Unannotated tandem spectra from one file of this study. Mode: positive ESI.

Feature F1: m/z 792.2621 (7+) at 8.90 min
mz: 426.2125 444.2292 471.2553 520.2493 528.2772 535.2272 543.2928 550.2928 556.2722 601.2974 608.3067 608.8063 643.8042 698.3535 700.3587 707.3547 731.3768 741.3727 745.3762 747.3461 796.3713 796.9023 830.4813 858.4536 939.4836 1021.4933 1161.5839 1286.6176
Rel. Int.: 633 999 395 447 360 377 382 378 428 404 726 344 357 354 587 497 540 438 596 350 390 344 364 647 334 345 347 503

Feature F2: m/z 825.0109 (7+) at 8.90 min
mz: 672.3198 1524.6838
Rel. Int.: 771 999

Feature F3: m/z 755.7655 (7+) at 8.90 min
mz: 373.1898 396.1629 426.2126 444.2299 501.2814 535.2272 543.2928 608.3068 643.3135 646.3016 672.3759 700.3588 707.3547 745.3762 796.3955 858.4536 867.4338 924.4271 968.4852 1015.4223 1021.4933 1064.5127 1181.5575 1220.5599 1258.6449 1286.6177 2629.3633 4018.1321
Rel. Int.: 767 437 916 999 414 616 794 448 599 590 480 687 450 702 458 450 440 492 583 421 411 558 653 444 527 704 473 476

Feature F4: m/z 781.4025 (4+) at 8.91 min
mz: 231.3742 235.1062 301.0330 373.1898 431.4750 1057.1685 3078.1633
Rel. Int.: 271 599 999 300 295 296 350

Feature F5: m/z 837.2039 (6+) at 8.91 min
mz: 373.1898 425.1942 426.2126 444.2299 652.5374 680.3253 728.3710 745.3762 925.4539 935.4779 952.7922 1010.5078 1028.4683 1052.4978 1105.5177 1125.5148 1128.2355 1136.5396 1419.7964
Rel. Int.: 400 291 368 578 999 421 352 449 327 359 332 380 437 476 669 521 382 392 411

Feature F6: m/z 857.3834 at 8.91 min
mz: 436.3654 712.3288
Rel. Int.: 955 999

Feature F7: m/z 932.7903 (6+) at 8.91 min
mz: 426.2126 444.2295 471.2552 543.2994 608.3095 646.3015 707.1122 707.3546 731.3766 731.8652 745.3756 755.8900 756.1302 756.3757 780.6605 781.1525 781.4195 796.3712 797.3854 823.3846 858.4601 993.4503 1106.5045 1163.5411 1220.5596 1240.6248 1285.6271 1286.6320
Rel. Int.: 666 999 318 535 456 378 314 324 385 354 645 648 720 739 341 342 411 386 339 324 642 313 333 361 325 378 341 527

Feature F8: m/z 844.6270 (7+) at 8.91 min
mz: 714.0053 5062.2974
Rel. Int.: 717 999

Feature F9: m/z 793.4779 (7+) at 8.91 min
mz: 396.1713 426.2129 444.2275 471.2552 520.2493 543.2928 601.2973 608.3244 608.8224 673.3313 707.3547 745.3979 747.3461 756.1299 756.3755 756.6436 796.3954 797.3855 813.4070 823.3847 858.4535 924.4270 957.5137 993.4504 1163.5413 1220.5140 1286.6176 1287.6089
Rel. Int.: 420 949 992 582 515 710 485 999 643 593 630 775 567 440 638 423 461 739 587 434 659 445 430 444 576 533 464 440

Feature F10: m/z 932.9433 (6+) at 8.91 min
mz: 426.2128 444.2278 501.2812 528.2770 543.3022 556.2720 608.3118 608.8223 632.3332 646.3014 707.3545 731.3787 745.3750 755.8940 756.1332 756.4037 756.6385 780.8947 796.3711 797.3854 813.4019 858.4614 859.4532 942.4579 1110.5458 1163.5410 1220.5596 1286.6625
Rel. Int.: 639 999 377 379 561 348 548 301 311 396 376 446 631 596 655 891 527 344 319 352 430 545 309 310 299 303 328 389

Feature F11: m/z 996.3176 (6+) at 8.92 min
mz: 426.2031 664.2709 683.8631 723.6252 756.1523 756.3979 796.3714 858.4536 959.4570 1110.5859 1110.9436 1173.2738 1311.1395 1327.9655 4627.0107
Rel. Int.: 999 681 595 638 669 888 766 692 639 779 710 994 745 761 766

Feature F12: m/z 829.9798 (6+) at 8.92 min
mz: 489.7376 570.3068 700.3588 807.6108 1204.6498 1239.1722 1245.2352 1400.6952
Rel. Int.: 742 807 840 833 815 948 847 999

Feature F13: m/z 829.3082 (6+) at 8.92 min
mz: 450.3842 748.8839
Rel. Int.: 714 999

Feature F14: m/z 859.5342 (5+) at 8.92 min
mz: 301.0555 615.0462 1074.1599 1319.1779 2224.9739 3387.5186 3953.3052
Rel. Int.: 999 475 780 604 527 649 604

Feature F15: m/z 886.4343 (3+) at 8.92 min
mz: 184.0732 185.1638 186.0869 186.1250 195.0914 195.1118 197.1285 201.1220 207.1228 218.1145 226.1193 226.1558 227.1007 231.1250 235.1178 237.1354 240.1351 254.1505 283.1447 285.1293 301.0162 301.0498 324.1455 444.2299 551.2919 858.4535 1095.5625 1396.7079
Rel. Int.: 433 333 708 999 535 852 853 557 389 558 860 686 608 425 979 629 634 563 363 415 423 555 495 409 353 400 417 339

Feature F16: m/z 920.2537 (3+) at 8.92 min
mz: 195.0884 195.1118 197.1285 201.1220 203.1023 217.1083 219.4974 225.1007 226.1193 235.1178 240.1351 249.0990 254.1505 257.1386 269.1214 301.0386 1948.6118
Rel. Int.: 401 449 420 305 310 264 270 298 440 421 357 395 310 278 318 999 388

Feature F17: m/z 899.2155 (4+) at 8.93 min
mz: 301.0330 358.1725 358.8867 373.1898 471.2663 971.5338 991.5038 1273.2473 3312.5896
Rel. Int.: 999 327 270 285 357 390 351 343 334

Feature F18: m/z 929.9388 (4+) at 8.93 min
mz: 273.1181 301.0218 301.0555 342.1608 358.1798 443.4670 1117.0504 1360.7698 1607.9633
Rel. Int.: 299 999 396 365 379 373 335 406 429

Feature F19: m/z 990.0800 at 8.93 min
mz: 426.2127 444.2297 455.2248 501.2813 533.2653 543.2928 578.2845 614.3589 646.3192 706.3459 707.3546 727.3801 731.1219 731.3767 731.6315 731.8653 745.3738 749.3900 755.8952 756.1332 756.3752 780.9097 781.1526 781.4105 813.4070 858.4535 941.4650 942.4581
Rel. Int.: 727 971 282 352 307 407 279 282 275 329 403 295 341 483 302 286 571 398 626 999 672 535 350 424 410 423 292 494

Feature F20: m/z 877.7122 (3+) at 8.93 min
mz: 186.0869 197.1285 222.2708 226.1157 226.1558 227.1007 235.1178 235.9832 240.1351 249.0990 254.4945 285.1345 301.0386 309.2548 324.1456 373.1898 375.7960 510.9493 615.7180 1599.3456
Rel. Int.: 462 573 249 278 284 306 237 256 266 338 242 421 999 250 261 258 245 272 264 286

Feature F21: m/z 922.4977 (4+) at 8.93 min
mz: 256.9529 301.0274 366.1779 834.4263 1614.0022 2330.6716 2955.6309
Rel. Int.: 304 999 287 338 363 374 393

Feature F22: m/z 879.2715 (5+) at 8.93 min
mz: 301.0218 301.0555 324.1456 342.1608 361.9718 424.7240 444.2299 473.2383 566.1915 835.9031 1087.0870 1272.2236 2381.4944
Rel. Int.: 999 898 680 515 516 519 586 549 472 569 649 600 609

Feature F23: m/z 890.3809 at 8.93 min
mz: 689.3093 805.8889
Rel. Int.: 999 861

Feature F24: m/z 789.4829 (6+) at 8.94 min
mz: 588.6632 966.4824 1047.5304
Rel. Int.: 682 670 999

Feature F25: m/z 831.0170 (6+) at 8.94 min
mz: 355.0710 393.1915 710.3532 860.8076 1183.3909 1239.3127
Rel. Int.: 999 512 534 655 662 714

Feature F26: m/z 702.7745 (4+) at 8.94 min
mz: 254.5119 276.3789 286.9417 301.0218 301.1564 312.0467 319.4852 452.7844 466.8279 530.7887 546.8035 1175.4337
Rel. Int.: 299 332 295 444 295 298 340 999 650 435 406 338

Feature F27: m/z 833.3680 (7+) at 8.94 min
mz: 444.2299 455.2249 707.3547 826.8962 1067.5765 1087.2025 1090.5197 1102.5249 1107.5328 2201.8342 4645.3101 5303.7593
Rel. Int.: 999 575 683 766 758 693 794 714 677 793 733 763

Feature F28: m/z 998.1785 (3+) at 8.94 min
mz: 209.1406 218.1145 221.1050 225.0971 226.1193 231.1250 235.1178 237.1355 240.1351 249.0990 254.1505 260.1438 266.1230 267.1091 272.1227 273.1229 274.1239 285.1345 301.0218 324.1456 342.1608 343.1617 373.1898 396.1713 426.2125 444.2299 941.4651 971.1437
Rel. Int.: 441 608 400 317 525 507 999 432 527 632 463 571 333 353 360 382 624 530 396 371 349 317 363 329 444 430 423 321

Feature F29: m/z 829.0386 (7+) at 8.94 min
mz: 403.0920 629.0010 734.0596 738.0899 893.1407 3177.6797 3279.0754 4066.1340 4093.8306
Rel. Int.: 749 833 739 794 846 801 937 999 936

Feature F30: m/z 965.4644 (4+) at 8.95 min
mz: 297.1572 301.0162 449.7691 604.5394 618.1527 708.3454 734.1022 1610.1805
Rel. Int.: 556 999 481 517 436 487 512 617

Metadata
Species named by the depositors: Rattus norvegicus
Mass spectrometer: Thermo Q Exactive HF-X Orbitrap
Method: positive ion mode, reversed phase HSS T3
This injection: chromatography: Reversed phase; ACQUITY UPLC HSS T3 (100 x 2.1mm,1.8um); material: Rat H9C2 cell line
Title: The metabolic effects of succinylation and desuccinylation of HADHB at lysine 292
